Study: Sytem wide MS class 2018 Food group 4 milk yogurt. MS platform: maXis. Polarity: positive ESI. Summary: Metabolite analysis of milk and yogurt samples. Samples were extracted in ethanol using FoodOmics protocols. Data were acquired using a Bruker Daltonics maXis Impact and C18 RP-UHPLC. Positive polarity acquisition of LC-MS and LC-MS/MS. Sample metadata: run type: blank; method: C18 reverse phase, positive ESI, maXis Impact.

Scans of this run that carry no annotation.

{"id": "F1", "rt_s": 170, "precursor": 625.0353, "mz_values": [477.9890, 540.0062, 558.0168, 622.0292, 623.0319], "intensity_values": [4, 11, 3, 100, 16]}

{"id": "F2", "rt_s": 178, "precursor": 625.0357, "mz_values": [477.9896, 540.0059, 558.0170, 622.0291, 623.0322], "intensity_values": [4, 11, 4, 100, 18]}

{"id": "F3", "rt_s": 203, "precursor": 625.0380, "mz_values": [477.9888, 540.0050, 558.0164, 622.0287, 623.0316], "intensity_values": [4, 12, 4, 100, 17]}

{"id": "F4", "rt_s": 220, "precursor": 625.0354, "mz_values": [477.9895, 540.0056, 558.0176, 622.0291, 623.0317], "intensity_values": [4, 11, 5, 100, 17]}

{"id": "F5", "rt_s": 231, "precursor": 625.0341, "mz_values": [477.9879, 540.0057, 558.0154, 622.0291, 623.0327], "intensity_values": [5, 12, 5, 100, 17]}

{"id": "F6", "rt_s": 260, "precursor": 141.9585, "mz_values": [125.9850, 128.0239, 128.9854, 135.0035, 138.0625, 140.0675, 141.9585], "intensity_values": [98, 62, 91, 53, 100, 79, 98]}

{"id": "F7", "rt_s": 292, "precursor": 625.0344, "mz_values": [475.9929, 477.9886, 540.0050, 558.0154, 622.0287, 623.0322], "intensity_values": [3, 4, 11, 4, 100, 17]}

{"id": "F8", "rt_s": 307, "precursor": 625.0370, "mz_values": [477.9888, 540.0059, 558.0163, 622.0289, 623.0320], "intensity_values": [5, 12, 4, 100, 17]}

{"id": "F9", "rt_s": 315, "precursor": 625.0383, "mz_values": [477.9896, 540.0061, 558.0161, 622.0289, 623.0316], "intensity_values": [4, 11, 4, 100, 17]}

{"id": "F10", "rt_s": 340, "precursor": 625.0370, "mz_values": [475.9940, 477.9887, 540.0051, 558.0162, 622.0288, 623.0313], "intensity_values": [3, 4, 12, 4, 100, 16]}

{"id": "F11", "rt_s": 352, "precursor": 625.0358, "mz_values": [393.9689, 475.9942, 477.9887, 540.0054, 558.0154, 622.0288, 623.0325], "intensity_values": [3, 3, 5, 13, 5, 100, 18]}

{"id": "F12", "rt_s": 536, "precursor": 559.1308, "mz_values": [301.0541, 559.1307], "intensity_values": [2, 100]}

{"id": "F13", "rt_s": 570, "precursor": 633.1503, "mz_values": [225.0623, 285.0099, 357.0731, 633.1512], "intensity_values": [1, 1, 1, 100]}

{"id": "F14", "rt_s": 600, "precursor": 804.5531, "mz_values": [146.9807, 184.0725, 185.0764, 599.5031, 600.4926, 621.4855, 622.4946, 745.4754, 746.4816, 747.4857, 749.5106, 802.6816, 804.5494], "intensity_values": [37, 100, 10, 13, 4, 35, 16, 29, 22, 4, 6, 3, 34]}

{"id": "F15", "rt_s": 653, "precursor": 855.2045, "mz_values": [795.6333, 855.2042], "intensity_values": [5, 100]}

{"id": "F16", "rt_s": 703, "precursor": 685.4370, "mz_values": [295.8953, 317.8772, 685.4353], "intensity_values": [1, 1, 100]}

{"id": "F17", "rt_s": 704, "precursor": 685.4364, "mz_values": [685.4367], "intensity_values": [100]}

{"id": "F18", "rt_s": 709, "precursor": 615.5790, "mz_values": [615.5787], "intensity_values": [100]}

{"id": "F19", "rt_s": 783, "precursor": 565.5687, "mz_values": [195.9684, 281.2966, 282.2792, 283.2848, 299.3053, 300.3090, 309.3237, 310.3102, 311.3161, 327.3353, 328.3376, 563.3757, 565.5663], "intensity_values": [6, 17, 89, 30, 24, 6, 15, 100, 22, 16, 5, 6, 12]}

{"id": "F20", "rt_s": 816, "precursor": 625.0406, "mz_values": [477.9882, 540.0057, 558.0165, 622.0288, 623.0328], "intensity_values": [4, 11, 4, 100, 18]}

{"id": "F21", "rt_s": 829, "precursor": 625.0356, "mz_values": [477.9884, 540.0062, 558.0165, 622.0287, 623.0318], "intensity_values": [4, 11, 4, 100, 18]}

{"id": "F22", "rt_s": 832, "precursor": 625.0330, "mz_values": [477.9896, 540.0054, 558.0167, 622.0286, 623.0320], "intensity_values": [5, 12, 4, 100, 17]}

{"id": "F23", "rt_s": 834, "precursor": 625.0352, "mz_values": [477.9888, 540.0064, 558.0158, 622.0289, 623.0320], "intensity_values": [4, 11, 4, 100, 17]}
